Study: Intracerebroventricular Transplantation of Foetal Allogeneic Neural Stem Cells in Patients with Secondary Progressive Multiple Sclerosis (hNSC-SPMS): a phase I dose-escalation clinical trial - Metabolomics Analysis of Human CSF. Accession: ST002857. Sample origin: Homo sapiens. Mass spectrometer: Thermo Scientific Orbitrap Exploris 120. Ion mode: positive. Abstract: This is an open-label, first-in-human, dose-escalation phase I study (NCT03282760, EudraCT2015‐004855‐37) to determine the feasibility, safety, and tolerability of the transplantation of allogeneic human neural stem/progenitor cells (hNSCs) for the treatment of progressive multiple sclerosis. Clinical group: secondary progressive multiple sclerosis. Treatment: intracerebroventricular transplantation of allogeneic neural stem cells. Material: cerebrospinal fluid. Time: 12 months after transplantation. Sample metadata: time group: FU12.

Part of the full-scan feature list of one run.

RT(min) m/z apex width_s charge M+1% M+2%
0.59 91.028 5.5e5 2 - - -
0.59 92.522 2.7e5 1 - - -
0.59 84.960 2.7e5 2 - - -
0.59 93.039 2.3e5 2 - - -
0.59 309.975 2.2e5 2 - - -
0.59 103.561 2.2e5 2 - - -
0.59 296.966 2.1e5 2 - - -
0.59 284.080 1.9e5 2 - - -
0.59 282.031 1.9e5 2 - - -
0.59 76.040 1.7e5 2 - - -
0.59 337.970 1.6e5 1 - - -
0.59 242.995 1.4e5 2 - - -
0.59 227.945 1.2e5 2 - - -
0.59 97.992 1.2e5 1 - - -
0.59 269.011 9.7e4 2 - - -
0.59 425.952 9.6e4 2 - - -
0.59 97.534 7.1e4 2 - - -
0.59 129.979 6.5e4 2 - - -
0.59 272.572 6.4e4 2 - - -
0.59 232.923 6.3e4 1 - - -
0.59 253.944 5.8e4 2 - - -
0.60 103.053 6.6e5 2 - - -
0.60 103.055 6.2e5 2 - - -
0.60 170.041 5.8e5 2 1 20 29
0.60 218.984 5.8e5 2 - - -
0.60 82.039 5.5e5 2 - - -
0.60 85.045 4.2e5 2 - - -
0.60 97.053 4.0e5 1 - - -
0.60 257.977 3.8e5 2 - - -
0.60 95.546 3.3e5 2 - - -
0.60 147.025 2.9e5 2 - - -
0.60 273.950 2.7e5 2 - - -
0.60 280.563 2.6e5 2 - - -
0.60 75.032 2.5e5 2 - - -
0.60 216.951 2.5e5 1 - - -
0.60 98.035 2.3e5 2 - - -
0.60 103.548 2.3e5 2 - - -
0.60 122.537 2.1e5 1 - - -
0.60 88.023 2.0e5 2 - - -
0.60 92.541 2.0e5 2 - - -
0.60 84.035 1.9e5 2 - - -
0.60 170.046 1.7e5 2 - - -
0.60 136.008 1.5e5 1 - - -
0.60 73.028 1.3e5 1 - - -
0.60 128.520 1.3e5 2 - - -
0.60 130.522 1.3e5 2 - - -
0.60 218.658 1.2e5 2 - - -
0.60 111.558 1.2e5 2 - - -
0.60 249.926 9.8e4 2 - - -
0.60 234.961 9.4e4 2 - - -
0.60 79.520 9.1e4 1 - - -
0.60 104.053 8.9e4 1 - - -
0.60 188.128 8.4e4 2 - - -
0.60 221.618 7.9e4 2 - - -
0.60 72.530 7.8e4 2 - - -
0.60 70.514 7.8e4 2 - - -
0.60 232.173 7.1e4 2 - - -
0.60 270.946 6.2e4 2 - - -
0.60 285.079 5.9e4 2 - - -
0.60 299.964 5.4e4 2 - - -
0.60 103.552 7.1e5 2 - - -
0.60 99.531 6.5e5 2 - - -
0.60 224.990 6.4e5 2 - - -
0.60 244.947 6.3e5 2 1 10 14
0.60 168.051 5.2e5 2 - - -
0.60 261.005 4.8e5 2 1 23 27
0.60 97.552 4.0e5 2 - - -
0.60 284.021 3.9e5 2 - - -
0.60 118.035 3.5e5 2 - - -
0.60 423.955 2.8e5 2 - - -
0.60 233.618 2.6e5 2 2 36 -
0.60 219.984 2.4e5 2 - - -
0.60 78.037 2.2e5 1 - - -
0.60 109.561 2.1e5 2 - - -
0.60 84.011 2.1e5 2 - - -
0.60 140.526 1.9e5 2 - - -
0.60 182.962 1.8e5 2 - - -
0.60 286.026 1.7e5 2 - - -
0.60 195.061 1.6e5 2 - - -
0.60 318.071 1.6e5 2 2 37 -
0.60 424.956 1.6e5 2 - - -
0.60 245.995 1.5e5 2 - - -
0.60 288.956 1.4e5 2 - - -
0.60 140.056 1.4e5 1 - - -
0.60 285.023 1.3e5 1 - - -
0.60 86.993 1.3e5 2 - - -
0.60 206.044 1.3e5 2 - - -
0.60 112.056 1.2e5 2 - - -
0.60 142.046 1.1e5 1 - - -
0.60 87.534 1.1e5 2 - - -
0.60 426.954 1.1e5 2 - - -
0.60 476.322 1.1e5 1 - - -
0.60 260.010 1.1e5 2 - - -
0.60 239.016 1.0e5 2 - - -
0.60 310.975 9.4e4 2 - - -
0.60 382.928 9.0e4 1 - - -
0.60 304.969 8.9e4 2 - - -
0.60 184.961 8.6e4 2 - - -
0.60 286.019 8.5e4 2 - - -
0.60 113.040 8.3e4 2 - - -
0.60 115.050 7.8e4 2 - - -
0.60 87.092 7.3e4 2 - - -
0.60 88.521 7.0e4 2 - - -
0.60 114.559 6.9e4 1 - - -
0.60 368.156 6.7e4 1 - - -
0.60 303.027 5.2e4 2 - - -
0.61 139.527 5.9e5 2 - - -
0.61 118.086 5.8e5 2 - - -
0.61 71.531 4.6e5 1 - - -
0.61 280.063 4.2e5 2 - - -
0.61 103.543 3.3e5 2 - - -
0.61 317.072 3.1e5 2 2 47 -
0.61 156.051 2.9e5 2 - - -
0.61 243.054 2.5e5 2 - - -
0.61 80.532 2.5e5 2 - - -
0.61 80.034 2.4e5 2 - - -
0.61 286.958 2.4e5 3 - - -
0.61 108.073 2.3e5 1 - - -
0.61 156.014 2.1e5 2 - - -
0.61 134.045 1.9e5 2 - - -
0.61 206.649 1.8e5 1 - - -
0.61 165.051 1.8e5 2 - - -
0.61 107.040 1.7e5 2 - - -
0.61 220.981 1.6e5 2 - - -
0.61 400.939 1.6e5 2 - - -
0.61 270.031 1.4e5 2 - - -
0.61 103.051 1.4e5 2 - - -
0.61 90.045 1.3e5 2 - - -
0.61 101.096 1.2e5 2 - - -
0.61 129.015 1.1e5 2 - - -
0.61 129.018 1.1e5 3 - - -
0.61 401.940 9.4e4 2 - - -
0.61 192.062 8.7e4 1 - - -
0.61 115.039 8.4e4 2 - - -
0.61 413.871 7.9e4 2 - - -
0.61 119.086 3.7e5 2 - - -
0.61 84.045 3.3e5 2 - - -
0.61 218.157 2.6e5 2 - - -
0.61 242.623 2.4e5 2 - - -
0.61 92.542 2.0e5 1 - - -
0.61 119.014 1.7e5 2 - - -
0.61 97.055 1.6e5 1 - - -
0.61 142.035 1.5e5 2 - - -
0.61 77.999 1.2e5 1 - - -
0.61 164.067 1.2e5 2 - - -
0.61 281.062 1.1e5 2 - - -
0.61 287.959 1.0e5 2 - - -
0.61 216.000 9.1e4 2 - - -
0.61 471.208 8.7e4 2 - - -
0.61 354.082 8.6e4 2 - - -
0.61 161.030 8.3e4 2 - - -
0.61 174.025 7.7e4 2 - - -
0.61 99.044 7.5e4 2 - - -
0.62 130.086 2.9e5 2 - - -
0.62 87.081 2.7e5 2 - - -
0.62 133.097 2.4e5 1 - - -
0.62 116.071 1.1e5 2 - - -
0.62 311.972 8.5e4 2 - - -
0.62 128.904 6.2e4 1 - - -
0.62 74.096 6.8e5 2 - - -
0.62 355.980 1.0e5 2 - - -
0.62 404.923 4.3e5 1 - - -
0.62 291.977 4.2e5 1 - - -
0.62 250.950 3.2e5 1 - - -
0.62 284.938 1.1e5 1 - - -
0.62 746.857 7.7e4 1 - - -
0.63 590.887 7.8e5 2 1 27 27
0.63 140.068 6.3e5 2 - - -
0.63 177.996 2.8e5 2 - - -
0.63 728.861 2.4e5 1 - - -
0.63 334.915 2.0e5 1 - - -
0.63 646.876 2.0e5 1 2 61 -
0.63 358.930 2.0e5 2 - - -
0.63 494.905 1.6e5 2 - - -
0.63 426.917 1.5e5 1 - - -
0.63 782.851 6.0e5 1 1 49 -
0.63 714.863 4.1e5 2 2 78 -
0.63 783.351 2.5e5 1 2 121 -
0.63 681.370 2.4e5 1 - - -
0.63 885.333 2.3e5 1 - - -
0.63 402.903 2.1e5 2 - - -
0.63 824.832 2.1e5 1 - - -
0.63 538.878 1.6e5 1 - - -
0.63 266.927 1.6e5 2 - - -
0.63 863.839 1.5e5 2 - - -
0.63 806.848 9.0e4 1 - - -
0.64 850.838 3.9e5 2 2 99 -
0.64 918.825 3.6e5 2 - - -
0.64 756.845 3.0e5 1 - - -
0.64 817.345 2.7e5 1 1 36 -
0.64 722.852 2.7e5 1 - - -
0.64 169.095 2.7e5 2 - - -
0.64 749.358 2.1e5 2 1 39 -
0.64 858.826 2.0e5 1 - - -
0.64 470.890 1.9e5 2 - - -
0.64 790.839 1.9e5 1 - - -
0.64 298.187 1.8e5 2 - - -
0.64 688.858 1.6e5 2 - - -
0.64 953.320 1.6e5 1 - - -
0.64 606.865 1.5e5 1 - - -
0.64 674.852 1.4e5 1 - - -
0.64 810.826 1.4e5 1 - - -
0.64 372.882 1.1e5 2 - - -
0.64 859.328 1.0e5 1 - - -
0.64 195.099 1.0e5 2 - - -
0.64 723.353 8.6e4 1 - - -
0.64 623.879 7.8e5 1 1 27 -
0.64 760.355 6.7e5 1 2 83 -
0.64 692.368 6.5e5 1 2 82 -
0.64 726.362 6.4e5 1 2 130 -
0.64 733.849 6.3e5 1 1 20 -
0.64 828.343 6.0e5 1 2 67 -
0.64 794.349 5.8e5 1 2 148 -
0.64 896.331 5.6e5 1 2 70 -
0.64 628.859 5.2e5 2 - - -
0.64 764.833 4.2e5 1 - - -
0.64 185.042 3.8e5 4 - - -
0.64 381.298 3.0e5 4 - - -
0.64 624.380 2.8e5 1 2 75 -
0.64 937.810 2.7e5 1 - - -
0.64 152.947 2.6e5 2 - - -
0.64 768.343 2.4e5 1 2 49 -
0.64 836.330 2.1e5 1 - - -
0.64 900.809 2.1e5 1 - - -
0.64 802.337 2.0e5 1 2 87 -
0.64 440.870 1.9e5 2 - - -
0.64 531.014 1.7e5 1 - - -
0.64 166.047 1.6e5 3 - - -
0.64 156.042 1.5e5 5 - - -
0.64 395.039 1.5e5 2 - - -
0.64 541.121 1.4e5 2 - - -
0.64 704.368 1.2e5 2 - - -
0.64 209.078 1.2e5 3 - - -
0.64 926.814 1.2e5 1 - - -
0.65 650.850 8.3e5 1 - - -
0.65 310.913 7.4e5 1 - - -
0.65 767.842 7.3e5 1 1 16 -
0.65 873.334 6.9e5 1 2 69 -
0.65 424.897 6.7e5 2 - - -
0.65 718.838 6.6e5 1 - - -
0.65 963.816 6.5e5 1 2 62 -
0.65 699.854 6.5e5 1 - - -
0.65 492.884 6.0e5 2 - - -
0.65 560.872 5.8e5 2 - - -
0.65 293.209 5.7e5 4 - - -
0.65 869.823 5.6e5 1 1 22 -
0.65 862.336 5.1e5 1 2 120 -
0.65 907.328 5.1e5 1 - - -
0.65 658.374 4.8e5 1 - - -
0.65 835.829 4.8e5 1 - - -
0.65 665.861 4.8e5 1 - - -
0.65 903.817 4.2e5 1 1 38 -
0.65 832.821 4.0e5 1 - - -
0.65 930.324 3.7e5 1 2 107 -
0.65 631.867 3.7e5 1 - - -
0.65 411.094 3.5e5 4 1 23 -
0.65 854.813 3.5e5 1 - - -
0.65 441.189 2.8e5 4 - - -
0.65 813.833 2.4e5 1 - - -
0.65 193.095 2.2e5 3 - - -
0.65 847.828 2.2e5 1 - - -
0.65 146.165 2.0e5 3 - - -
0.65 304.894 1.9e5 2 - - -
0.65 319.224 1.8e5 3 - - -
0.65 734.349 1.8e5 1 2 71 -
0.65 677.859 1.6e5 1 - - -
0.65 779.840 1.6e5 1 - - -
0.65 915.815 1.4e5 1 - - -
0.65 576.844 1.4e5 1 - - -
0.65 501.087 9.7e4 2 - - -
0.65 270.978 8.1e5 2 - - -
0.65 135.003 7.9e5 2 - - -
0.65 356.910 6.7e5 2 - - -
0.65 191.077 6.3e5 2 - - -
0.65 156.077 4.9e5 3 - - -
0.65 365.193 4.9e5 4 - - -
0.65 174.938 3.9e5 2 - - -
0.65 244.924 3.2e5 1 - - -
0.65 321.240 2.8e5 3 - - -
0.65 106.951 2.5e5 2 - - -
0.65 183.110 1.7e5 2 - - -
0.65 291.193 1.6e5 3 - - -
0.65 383.204 1.4e5 4 - - -
0.66 200.041 2.1e5 2 - - -
0.66 708.170 2.1e5 4 1 68 -
0.66 178.059 1.8e5 4 - - -
0.66 287.070 1.7e5 2 - - -
0.66 337.075 1.6e5 4 - - -
0.66 575.106 1.6e5 4 - - -
0.66 467.102 1.4e5 4 - - -
0.66 262.916 8.2e5 1 - - -
0.66 707.170 2.7e5 4 - - -
0.66 649.125 1.2e5 3 - - -
0.66 150.932 4.0e5 1 - - -
0.67 340.782 6.7e5 1 - - -
0.67 224.865 5.8e5 1 - - -
0.67 328.802 5.6e5 1 - - -
0.67 458.696 5.3e5 1 - - -
0.67 562.634 4.9e5 1 - - -
0.67 280.827 4.8e5 1 - - -
0.67 282.824 4.1e5 1 - - -
0.67 436.688 8.4e5 1 - - -
0.67 552.605 7.9e5 1 - - -
0.67 610.564 7.3e5 1 - - -
0.67 98.919 7.0e5 1 - - -
0.67 506.626 6.9e5 1 - - -
0.67 270.798 6.6e5 1 - - -
0.67 330.753 6.6e5 1 - - -
0.67 540.789 6.4e5 1 - - -
0.67 504.629 5.6e5 1 - - -
0.67 316.986 5.4e5 1 - - -
0.67 274.792 5.0e5 1 - - -
0.67 328.756 4.2e5 1 - - -
0.67 508.623 3.8e5 1 - - -
0.67 444.674 3.7e5 1 - - -
0.67 368.910 3.6e5 1 - - -
0.67 142.901 3.5e5 2 - - -
0.67 602.576 3.4e5 1 - - -
0.67 214.836 3.0e5 2 - - -
0.67 374.945 3.0e5 1 - - -
0.67 212.839 2.9e5 1 - - -
0.67 259.028 2.3e5 2 - - -
0.67 434.901 2.0e5 2 - - -
0.67 320.771 1.9e5 1 - - -
0.67 496.643 1.8e5 1 - - -
0.67 486.825 1.6e5 1 - - -
0.67 112.896 1.5e5 1 - - -
0.68 448.668 8.5e5 1 - - -
0.68 308.955 8.1e5 2 - - -
0.68 494.647 8.1e5 1 - - -
0.68 778.449 7.7e5 1 - - -
0.68 786.437 7.6e5 1 - - -
0.68 446.671 7.5e5 1 - - -
0.68 422.875 7.1e5 1 - - -
0.68 846.589 6.7e5 1 - - -
0.68 844.591 6.3e5 1 - - -
0.68 544.617 5.9e5 1 - - -
0.68 484.828 5.8e5 2 - - -
0.68 250.996 5.6e5 2 - - -
0.68 564.585 5.1e5 1 - - -
0.68 450.665 5.1e5 1 - - -
0.68 480.833 4.9e5 1 - - -
0.68 378.729 4.9e5 1 - - -
0.68 386.715 4.9e5 1 - - -
0.68 185.032 4.6e5 1 - - -
0.68 504.872 4.6e5 1 - - -
0.68 796.420 4.3e5 1 - - -
0.68 542.786 4.3e5 1 - - -
0.68 600.745 4.2e5 1 - - -
0.68 658.705 3.9e5 2 - - -
0.68 656.706 3.9e5 1 - - -
0.68 624.541 3.7e5 1 - - -
0.68 566.582 3.7e5 1 - - -
0.68 426.869 3.6e5 1 - - -
0.68 328.999 3.4e5 1 - - -
0.68 538.792 3.4e5 1 - - -
0.68 502.875 3.2e5 1 - - -
0.68 716.665 2.9e5 2 - - -
0.68 554.602 2.8e5 1 - - -
0.68 602.742 2.6e5 1 - - -
0.68 512.814 2.3e5 1 - - -
0.68 660.700 2.1e5 1 - - -
0.68 544.783 2.0e5 1 - - -
0.68 612.757 8.4e5 1 - - -
0.68 263.074 6.9e5 3 - - -
0.68 554.798 6.8e5 1 - - -
0.68 672.713 6.1e5 1 - - -
0.68 498.837 5.6e5 1 - - -
0.68 90.055 4.5e5 1 - - -
0.68 614.754 4.5e5 1 - - -
0.68 786.633 4.5e5 1 - - -
0.68 608.763 4.3e5 1 - - -
0.68 728.675 4.2e5 1 - - -
0.68 436.884 4.2e5 1 - - -
0.68 146.081 4.0e5 1 - - -
0.68 730.672 3.8e5 1 - - -
0.68 556.795 3.0e5 1 - - -
0.68 604.935 1.6e5 1 - - -
0.69 144.066 7.8e5 2 - - -
0.69 261.011 7.2e5 1 - - -
0.69 499.033 6.0e5 1 - - -
0.69 127.039 4.4e5 68 - - -
0.69 211.019 4.3e5 1 - - -
0.69 276.119 4.2e5 1 - - -
0.69 501.030 3.7e5 1 - - -
0.69 614.951 3.1e5 1 - - -
0.69 102.055 2.9e5 5 - - -
0.69 263.008 2.6e5 1 - - -
0.69 429.063 2.0e5 1 - - -
0.69 618.945 1.9e5 1 - - -
0.69 117.055 1.8e5 2 - - -
0.69 298.101 1.7e5 1 - - -
0.69 99.044 1.5e5 1 - - -
0.69 602.939 1.3e5 1 - - -
0.69 369.352 9.7e4 5 - - -
0.69 231.145 5.8e5 1 - - -
0.69 332.095 5.5e5 2 - - -
0.69 238.967 5.4e5 1 - - -
0.69 228.123 3.6e5 1 - - -
0.69 310.113 3.5e5 2 - - -
